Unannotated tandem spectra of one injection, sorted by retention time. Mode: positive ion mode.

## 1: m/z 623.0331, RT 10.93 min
abundant, over 20%: 623.0391 540.0082 477.9885 620.7065 558.0145 300.3234 393.9680 475.9933 455.9804. less abundant, 5 to 20%: 353.9550 541.0247 351.9660 415.9627 291.9387 413.9704 290.9326 414.9677 621.4381 395.9666 204.9758 478.9940 247.9325 269.9377 411.9722 300.2821 331.9436 288.9296 352.9393.

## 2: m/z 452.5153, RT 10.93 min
abundant, over 20%: 452.5173. less abundant, 5 to 20%: 300.3277 282.3064 284.3311 142.1580 265.1017. low abundance, up to 5%: 450.4644 123.1243 283.3286 164.0854 209.0760 263.0386.

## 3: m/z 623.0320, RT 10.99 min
abundant, over 20%: 540.0045 623.0339 477.9890. less abundant, 5 to 20%: 331.9534 393.9763 300.3275 455.9896 620.7178 475.9885 558.0237 300.2901 541.0159 274.9301 351.9601 620.6791 395.9561 413.9788 478.9786 296.3242 391.9613 542.0187 309.9532 352.9345 137.0607 282.3146 111.1214 329.9626 371.9807.

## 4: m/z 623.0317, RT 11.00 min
abundant, over 20%: 623.0323 540.0061 300.3209 477.9932 455.9864 620.7013 558.0141 393.9663 415.9703. less abundant, 5 to 20%: 541.0046 620.6494 413.9777 248.9808 475.9912 371.9660 333.9506 478.9866 331.9528 457.9837 204.9750 351.9574 268.9845 395.9700 282.2846 245.9337 269.9311 290.9220 247.9362.

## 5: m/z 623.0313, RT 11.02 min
abundant, over 20%: 540.0017 477.9909 623.0292 558.0126 620.7012 300.3259 475.9967 415.9663 413.9715 289.9420. less abundant, 5 to 20%: 393.9744 331.9497 300.2859 541.0061 621.4164 269.9409 290.9214 311.9454 455.9940 287.9448 309.9500 414.9630 395.9639 351.9550 191.9610 268.9837 271.9336 182.9713.

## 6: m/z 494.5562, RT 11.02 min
abundant, over 20%: 494.5611. less abundant, 5 to 20%: 300.3325 336.7979 301.3345 297.1015 415.2280 267.2581 256.3098 435.4341 165.0179 212.2404 324.2328 488.0084 331.9714 342.4078 445.8105.

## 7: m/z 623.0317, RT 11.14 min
abundant, over 20%: 623.0267 540.0049 300.3275 455.9840 477.9943 393.9716 351.9587 413.9728 475.9953 620.7090 558.0294. less abundant, 5 to 20%: 331.9526 353.9588 301.3253 300.2926 621.4120 282.2715 373.9768 254.9253 457.9726 267.9497 605.6247 415.9856 619.4398 105.9865 329.9601 266.9281 290.9256.

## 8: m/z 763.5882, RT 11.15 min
abundant, over 20%: 451.3553 675.4996. less abundant, 5 to 20%: 335.2170 435.3555 191.0652 763.5857 247.1305 393.3488 175.1071 336.2175 452.3546 317.2005 411.3574 317.2813 201.1573 145.1098 745.5958 383.3655 157.1016 394.3489 203.1775 745.5554 189.1568 171.1139 221.0679 412.3565 523.3703 185.1357.

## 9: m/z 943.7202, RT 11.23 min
abundant, over 20%: 855.6342 856.6411 943.7336 377.2666 240.0582 701.4918 449.2890 461.3658 683.4825 335.2163 684.4855 742.6043. less abundant, 5 to 20%: 195.0607 688.4853 671.4834 541.3859 925.7040 857.6514 600.3953 253.0683 561.3820 477.3531 516.3202 519.3715 309.1238 562.3779 729.5199 838.6208.

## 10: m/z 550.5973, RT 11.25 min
abundant, over 20%: 296.3309 267.2654 272.2904. less abundant, 5 to 20%: 300.3254 356.3926 296.3007 297.3304 534.5914 235.2441 270.0906 156.1794 357.3883 95.0901 356.3675 268.2593 469.4825 123.0807 284.3310 203.1040 338.3647.

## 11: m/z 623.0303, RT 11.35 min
abundant, over 20%: 540.0033 623.0327 558.0203 477.9882 300.3204 475.9966 393.9712 620.7108. less abundant, 5 to 20%: 415.9682 455.9846 351.9658 290.9307 95.0682 331.9537 353.9629 541.0059 333.9457 329.9539 456.9989 110.9827 252.9218 270.9814 286.9426 619.4445 457.9721 330.0107 98.0959 291.9376.

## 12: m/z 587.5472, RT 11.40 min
abundant, over 20%: 587.5469. less abundant, 5 to 20%: 147.1166. low abundance, up to 5%: 153.1209 478.9794 205.0835 327.0306.

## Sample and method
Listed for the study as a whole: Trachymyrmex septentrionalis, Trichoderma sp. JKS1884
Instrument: maXis
Treatment: PBS control
Time: day 2
Material: fungus garden
Extract: dichloromethane:methanol 2:1
Dataset: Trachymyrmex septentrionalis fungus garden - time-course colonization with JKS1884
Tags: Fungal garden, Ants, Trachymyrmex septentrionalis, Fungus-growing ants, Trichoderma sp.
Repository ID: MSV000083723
